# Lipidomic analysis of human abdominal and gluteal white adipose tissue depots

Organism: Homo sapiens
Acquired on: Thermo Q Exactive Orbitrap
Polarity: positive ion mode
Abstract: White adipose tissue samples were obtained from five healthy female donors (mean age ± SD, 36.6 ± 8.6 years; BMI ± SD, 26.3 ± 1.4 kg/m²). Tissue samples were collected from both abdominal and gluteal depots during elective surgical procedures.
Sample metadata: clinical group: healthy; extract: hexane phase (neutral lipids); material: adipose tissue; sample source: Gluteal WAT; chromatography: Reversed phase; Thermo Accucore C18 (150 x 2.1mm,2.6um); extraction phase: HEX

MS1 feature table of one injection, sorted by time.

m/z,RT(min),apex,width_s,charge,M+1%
864.765,30.08,2.1e5,554,-,-
439.383,30.08,1.5e5,554,-,-
288.254,30.08,1.1e5,439,-,-
489.877,30.08,7.7e4,16,-,-
460.364,30.13,1.1e5,455,-,-
340.293,30.13,9.4e4,325,-,-
751.629,30.13,7.9e4,64,-,-
251.201,30.17,3.0e5,546,-,-
337.235,30.17,1.1e5,303,-,-
300.217,30.17,7.1e4,27,-,-
453.399,30.22,8.5e4,106,-,-
464.359,30.22,7.6e4,59,-,-
325.200,30.22,6.9e4,30,-,-
332.840,30.26,8.2e4,80,-,-
846.486,30.31,7.5e4,27,-,-
507.860,30.35,9.9e4,245,-,-
280.236,30.35,6.7e4,22,-,-
307.190,30.40,8.0e4,109,-,-
437.346,30.40,7.5e4,67,-,-
478.928,30.44,7.9e4,16,-,-
281.212,30.44,7.8e4,27,-,-
693.838,30.49,7.9e4,24,-,-
701.256,30.49,7.7e4,48,-,-
267.196,30.53,6.2e5,573,-,-
312.326,30.53,1.7e5,554,-,-
556.944,30.53,9.3e4,59,-,-
285.206,30.53,8.8e4,120,-,-
352.247,30.53,7.6e4,35,-,-
450.358,30.53,7.5e4,24,-,-
255.196,30.53,7.5e4,32,-,-
528.426,30.53,7.4e4,16,-,-
773.276,30.58,8.5e4,27,-,-
530.406,30.58,7.9e4,35,-,-
476.330,30.58,7.8e4,27,-,-
270.215,30.58,7.4e4,69,-,-
612.184,30.62,1.3e5,477,-,-
614.565,30.62,9.8e4,416,-,-
299.147,30.62,8.3e4,83,-,-
282.280,30.71,6.8e4,32,-,-
470.333,30.75,9.6e4,125,-,-
521.382,30.84,2.8e5,493,-,-
586.542,30.84,1.7e5,541,-,-
426.219,30.84,7.4e4,32,-,-
474.380,30.84,7.3e4,13,-,-
670.563,30.84,7.2e4,27,-,-
618.349,30.89,2.7e5,591,-,-
455.314,30.89,1.4e5,461,-,-
751.629,30.89,8.0e4,29,-,-
365.106,30.89,7.3e4,64,-,-
410.857,30.93,6.0e5,417,-,-
478.845,30.93,4.8e5,409,-,-
480.841,30.93,3.0e5,403,-,-
759.224,30.93,1.7e5,530,-,-
740.766,30.93,1.0e5,247,-,-
623.305,30.93,9.3e4,19,-,-
754.654,30.93,8.5e4,112,-,-
565.819,30.93,8.5e4,45,-,-
655.571,30.93,8.4e4,75,-,-
271.189,30.93,8.1e4,67,-,-
750.794,30.97,2.4e5,239,-,-
311.258,30.97,1.4e5,523,-,-
760.222,30.97,1.3e5,499,-,-
363.311,30.97,9.8e4,368,-,-
767.785,30.97,8.5e4,175,-,-
478.928,30.97,7.7e4,34,-,-
633.807,30.97,7.2e4,13,-,-
439.872,31.02,1.2e5,455,-,-
469.394,31.02,1.1e5,496,-,-
497.425,31.02,9.0e4,330,-,-
613.561,31.11,3.9e5,654,-,-
773.275,31.11,8.9e4,48,-,-
464.359,31.11,8.2e4,11,-,-
518.884,31.11,7.7e4,34,-,-
889.769,31.11,7.1e4,24,-,-
412.854,31.15,4.0e5,428,-,-
284.911,31.15,2.5e5,482,-,-
606.788,31.15,1.3e5,368,-,-
404.301,31.15,1.1e5,395,-,-
846.486,31.15,7.4e4,32,-,-
432.281,31.15,7.0e4,11,-,-
415.273,31.20,3.2e5,469,-,-
601.522,31.24,8.5e4,114,-,-
337.274,31.24,6.7e4,19,-,-
342.869,31.28,3.0e5,463,-,-
469.330,31.28,2.5e5,463,-,-
385.235,31.28,1.6e5,450,-,-
687.202,31.28,7.7e4,69,-,-
570.437,31.33,9.6e4,149,-,-
582.510,31.33,8.4e4,53,-,-
295.213,31.42,7.8e4,13,-,-
352.247,31.42,6.8e4,19,-,-
820.779,31.46,1.2e5,218,-,-
552.198,31.46,1.2e5,431,-,-
699.797,31.46,1.0e5,261,-,-
954.756,31.46,9.9e4,157,-,-
665.461,31.46,7.9e4,146,-,-
416.354,31.46,7.4e4,21,-,-
265.217,31.50,1.7e5,517,-,-
364.342,31.50,1.2e5,520,-,-
381.225,31.50,1.0e5,298,-,-
